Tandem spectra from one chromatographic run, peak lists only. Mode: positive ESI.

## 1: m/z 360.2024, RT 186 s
mass/charge	height
95.049	76
126.090	83
128.070	1000
129.075	103
140.073	74
147.116	77
156.066	391
174.073	217
269.077	73
279.067	76

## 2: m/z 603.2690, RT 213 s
mass/charge	height
227.060	200
245.071	379
263.080	662
264.085	69
281.089	42
415.165	1000
416.168	188
417.171	41
433.175	60

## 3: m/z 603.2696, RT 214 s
mass/charge	height
227.061	214
245.070	398
246.073	51
263.081	754
264.084	95
415.165	1000
416.169	239
433.178	71

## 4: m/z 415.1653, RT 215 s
mass/charge	height
123.080	70
209.049	160
209.077	87
227.058	489
228.063	57
245.071	1000
246.072	84
263.080	656
264.087	129
415.163	91

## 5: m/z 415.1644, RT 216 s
mass/charge	height
209.044	109
227.060	752
245.071	1000
246.076	103
255.121	120
259.061	88
263.079	878
264.084	101
413.259	170
415.162	112

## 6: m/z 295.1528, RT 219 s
mass/charge	height
173.059	118
197.095	93
207.082	105
221.096	396
225.091	348
239.107	99
249.091	618
267.102	1000
268.105	164
277.087	163

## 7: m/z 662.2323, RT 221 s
mass/charge	height
267.102	208
268.105	43
295.097	1000
296.100	197
313.107	110

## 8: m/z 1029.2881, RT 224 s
mass/charge	height
369.065	301
370.069	57
375.082	62
387.077	973
388.079	258
699.176	1000
700.180	369
701.183	138

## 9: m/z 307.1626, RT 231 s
mass/charge	height
92.050	149
108.045	420
141.053	54
154.061	133
155.068	53
156.011	229
156.077	1000
173.058	107
230.081	50
245.104	72

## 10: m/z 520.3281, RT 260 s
mass/charge	height
179.107	33
192.112	25
215.148	24
246.155	25
293.151	24
366.235	24
402.262	40
420.275	57
421.278	39
520.329	1000

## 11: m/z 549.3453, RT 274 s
mass/charge	height
299.176	489
300.184	1000
301.187	191
424.261	107
425.266	153
426.273	93
549.346	280

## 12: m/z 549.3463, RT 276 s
mass/charge	height
137.057	77
197.080	87
299.178	350
300.186	1000
301.191	227
424.262	76
425.270	173
426.274	106
547.335	103
549.344	241

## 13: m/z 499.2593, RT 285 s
mass/charge	height
123.043	164
251.093	106
267.122	140
269.108	312
287.119	654
288.122	175
305.129	1000
306.129	227
323.134	93
499.261	193

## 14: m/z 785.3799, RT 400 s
mass/charge	height
123.042	70
123.083	41
133.085	44
165.054	60
181.085	47
209.079	65
223.098	38
369.200	43
427.233	35
785.382	1000

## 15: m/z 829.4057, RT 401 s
mass/charge	height
123.046	41
137.057	50
193.084	25
209.078	63
237.112	73
251.089	26
267.086	26
341.752	31
397.184	29
829.408	1000

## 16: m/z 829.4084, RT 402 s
mass/charge	height
123.041	41
137.060	65
189.130	31
197.084	36
209.078	53
237.113	71
291.232	48
489.236	33
793.478	64
829.407	1000

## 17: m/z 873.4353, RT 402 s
mass/charge	height
123.043	41
133.088	41
137.059	51
139.080	36
195.102	39
237.110	62
255.123	43
385.191	41
871.431	63
873.435	1000

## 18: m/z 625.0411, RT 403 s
mass/charge	height
477.994	54
540.011	146
558.023	47
622.034	1000
623.038	206
625.038	62

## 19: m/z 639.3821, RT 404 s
mass/charge	height
89.061	60
133.087	88
165.093	52
177.115	61
407.207	58
451.236	43
595.361	66
610.026	53
637.374	73
639.382	1000

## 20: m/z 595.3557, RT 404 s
mass/charge	height
123.042	74
133.088	61
237.110	45
363.186	44
407.211	58
451.234	71
566.341	57
593.352	94
593.685	85
595.353	1000

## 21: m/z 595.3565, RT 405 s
mass/charge	height
89.062	110
121.065	54
133.087	121
247.208	56
287.151	49
407.206	61
451.233	52
593.347	110
593.678	56
595.353	1000

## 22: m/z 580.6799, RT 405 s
mass/charge	height
71.087	46
89.060	100
121.066	97
133.086	146
177.114	56
247.208	47
451.238	98
578.678	73
579.009	97
580.676	1000

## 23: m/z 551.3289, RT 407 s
mass/charge	height
89.062	148
121.065	145
123.042	95
133.086	131
451.234	95
523.275	275
524.271	120
549.327	130
549.658	186
551.327	1000

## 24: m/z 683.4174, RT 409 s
mass/charge	height
89.061	15
102.069	12
133.087	49
137.058	11
165.092	14
177.115	25
247.207	31
291.236	15
680.410	16
683.416	1000

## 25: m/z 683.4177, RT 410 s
mass/charge	height
89.061	20
121.064	22
123.044	17
133.087	38
165.093	17
177.113	15
247.208	22
451.237	15
680.408	16
683.416	1000

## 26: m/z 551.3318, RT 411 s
mass/charge	height
89.059	44
121.065	45
133.087	77
237.106	36
247.209	68
451.227	49
523.274	69
548.328	49
549.350	61
551.334	1000

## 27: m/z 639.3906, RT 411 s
mass/charge	height
89.062	31
121.068	18
123.042	34
133.088	48
137.059	19
181.085	16
237.113	22
636.380	22
637.456	17
639.389	1000

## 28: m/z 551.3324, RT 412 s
mass/charge	height
89.061	28
121.066	57
123.081	34
181.085	40
197.082	35
295.153	34
523.266	54
525.296	45
549.330	42
551.335	1000

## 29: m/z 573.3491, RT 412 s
mass/charge	height
89.061	35
121.067	43
133.087	54
137.059	62
181.087	47
195.103	43
251.128	31
570.335	42
571.271	35
573.348	1000

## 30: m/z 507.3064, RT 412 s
mass/charge	height
89.061	68
123.042	79
147.118	51
175.026	56
184.079	62
199.095	53
209.080	103
407.205	50
505.289	86
507.309	1000

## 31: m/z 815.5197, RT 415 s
mass/charge	height
123.042	28
137.059	13
197.079	19
251.128	19
295.156	26
311.150	20
413.176	18
437.227	18
447.250	21
815.520	1000

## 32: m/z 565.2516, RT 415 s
mass/charge	height
123.045	29
195.099	25
197.080	24
237.111	30
267.125	28
506.240	28
521.267	24
537.261	38
563.281	25
565.250	1000

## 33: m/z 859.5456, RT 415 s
mass/charge	height
123.042	58
137.057	39
181.085	69
197.080	56
223.096	29
295.153	29
311.151	30
425.222	28
439.235	29
859.549	1000

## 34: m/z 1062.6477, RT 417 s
mass/charge	height
123.044	15
211.098	26
255.131	11
285.194	12
369.185	14
425.224	11
489.235	11
523.258	11
529.280	13
1062.647	1000

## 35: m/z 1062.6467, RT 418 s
mass/charge	height
181.088	10
195.104	12
197.079	10
209.076	10
237.115	13
255.125	13
331.112	12
409.199	10
539.808	11
1062.647	1000

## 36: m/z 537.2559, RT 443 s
mass/charge	height
137.059	75
177.088	41
237.110	62
255.124	57
295.113	41
464.224	239
465.230	94
477.230	42
535.371	54
537.253	1000

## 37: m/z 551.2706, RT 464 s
mass/charge	height
123.043	40
478.240	96
479.244	33
495.290	42
521.256	64
523.275	123
524.276	41
533.259	39
549.254	495
551.269	1000

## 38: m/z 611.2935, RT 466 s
mass/charge	height
533.261	142
549.254	187
550.264	159
551.276	104
552.283	131
561.252	119
593.279	185
594.287	87
609.276	513
611.291	1000

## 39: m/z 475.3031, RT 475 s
mass/charge	height
123.041	124
123.082	106
197.080	125
251.049	980
252.050	149
307.112	889
308.116	122
363.174	1000
364.185	150
419.239	102

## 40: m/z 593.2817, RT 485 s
mass/charge	height
123.042	21
181.086	24
295.152	25
460.230	26
461.236	29
505.226	24
533.259	233
534.261	73
535.264	32
593.280	1000

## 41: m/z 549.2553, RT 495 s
mass/charge	height
209.078	36
477.274	32
478.242	33
489.235	80
490.239	37
503.246	64
504.250	44
505.260	48
521.254	46
549.253	1000

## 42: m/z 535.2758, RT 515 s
mass/charge	height
123.041	72
137.058	57
181.084	73
197.079	47
237.110	77
255.119	79
507.279	61
533.255	59
533.382	53
535.275	1000

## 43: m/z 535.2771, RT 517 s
mass/charge	height
123.044	97
137.058	78
179.104	74
195.097	60
197.079	73
211.098	106
255.122	167
533.255	61
533.399	61
535.272	1000

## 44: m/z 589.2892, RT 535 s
mass/charge	height
123.043	463
137.058	388
181.085	319
193.083	248
197.081	229
211.095	198
311.148	192
329.158	237
587.465	293
587.553	1000

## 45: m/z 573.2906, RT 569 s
mass/charge	height
123.043	1000
137.056	387
181.085	615
195.100	337
197.079	431
237.113	532
255.122	484
295.152	369
329.161	455
571.475	394

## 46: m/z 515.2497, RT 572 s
mass/charge	height
123.042	1000
137.058	621
179.070	254
181.085	419
183.062	247
195.101	337
197.081	355
209.082	260
237.113	359
325.162	304

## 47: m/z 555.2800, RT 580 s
mass/charge	height
123.043	1000
137.058	337
181.085	633
193.083	347
195.102	331
197.080	332
235.131	461
237.110	633
293.139	320
295.151	399

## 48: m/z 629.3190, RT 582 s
mass/charge	height
123.042	1000
137.057	467
181.086	439
183.064	387
197.080	755
237.112	534
255.124	341
323.149	455
325.162	335
329.158	694

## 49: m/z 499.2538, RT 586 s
mass/charge	height
123.043	1000
137.058	518
179.067	491
181.084	703
195.100	433
209.079	371
235.131	490
237.111	678
255.123	428
295.152	428

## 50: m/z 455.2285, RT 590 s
mass/charge	height
123.042	1000
137.057	559
181.085	484
193.083	499
197.078	372
209.080	465
223.096	380
237.109	418
267.122	313
455.223	313

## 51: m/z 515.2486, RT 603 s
mass/charge	height
123.043	1000
137.058	542
179.069	353
181.084	569
195.100	705
197.081	755
209.080	415
237.111	512
255.123	397
295.154	352

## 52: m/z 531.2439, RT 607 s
mass/charge	height
123.042	1000
137.059	650
179.069	339
181.084	403
197.080	515
211.095	405
237.109	344
255.122	552
267.123	297
529.425	314

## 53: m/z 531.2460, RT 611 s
mass/charge	height
123.042	1000
137.057	522
179.069	233
181.083	306
195.099	365
197.080	400
209.079	263
255.120	498
267.123	238
529.465	311

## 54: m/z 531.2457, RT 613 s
mass/charge	height
123.042	1000
137.057	746
179.068	305
181.085	604
197.077	625
211.094	443
255.121	525
267.123	317
329.158	336
529.263	396

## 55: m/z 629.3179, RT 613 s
mass/charge	height
123.042	1000
137.058	454
181.084	451
195.101	325
197.080	521
209.080	375
237.110	464
255.122	539
329.158	535
627.537	412

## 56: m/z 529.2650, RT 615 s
mass/charge	height
123.042	1000
137.059	604
179.069	362
181.085	559
197.079	361
209.078	556
237.110	362
255.121	405
283.114	303
325.164	323

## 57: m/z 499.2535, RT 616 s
mass/charge	height
123.042	1000
137.058	302
179.069	335
181.084	693
195.100	374
197.079	394
237.111	533
255.122	335
295.153	376
309.170	303

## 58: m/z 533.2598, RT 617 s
mass/charge	height
123.043	1000
137.058	735
179.069	286
181.083	492
193.084	414
195.101	370
197.079	520
211.095	379
255.120	805
531.378	467

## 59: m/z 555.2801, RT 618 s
mass/charge	height
123.041	1000
137.057	529
181.085	792
195.101	707
197.078	379
209.080	439
237.109	537
251.126	491
255.120	448
295.154	762

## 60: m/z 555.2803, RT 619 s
mass/charge	height
123.042	1000
137.058	463
181.085	738
195.100	473
197.079	432
237.111	784
251.126	407
255.125	353
295.153	526
553.295	389

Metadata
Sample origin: Ceratotherium simum simum
Instrument: maXis
Preparation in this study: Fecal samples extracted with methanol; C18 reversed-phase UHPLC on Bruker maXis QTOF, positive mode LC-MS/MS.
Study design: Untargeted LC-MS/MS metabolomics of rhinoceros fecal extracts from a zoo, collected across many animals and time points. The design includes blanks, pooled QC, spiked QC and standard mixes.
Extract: methanol
Method: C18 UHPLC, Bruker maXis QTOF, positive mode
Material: feces
Data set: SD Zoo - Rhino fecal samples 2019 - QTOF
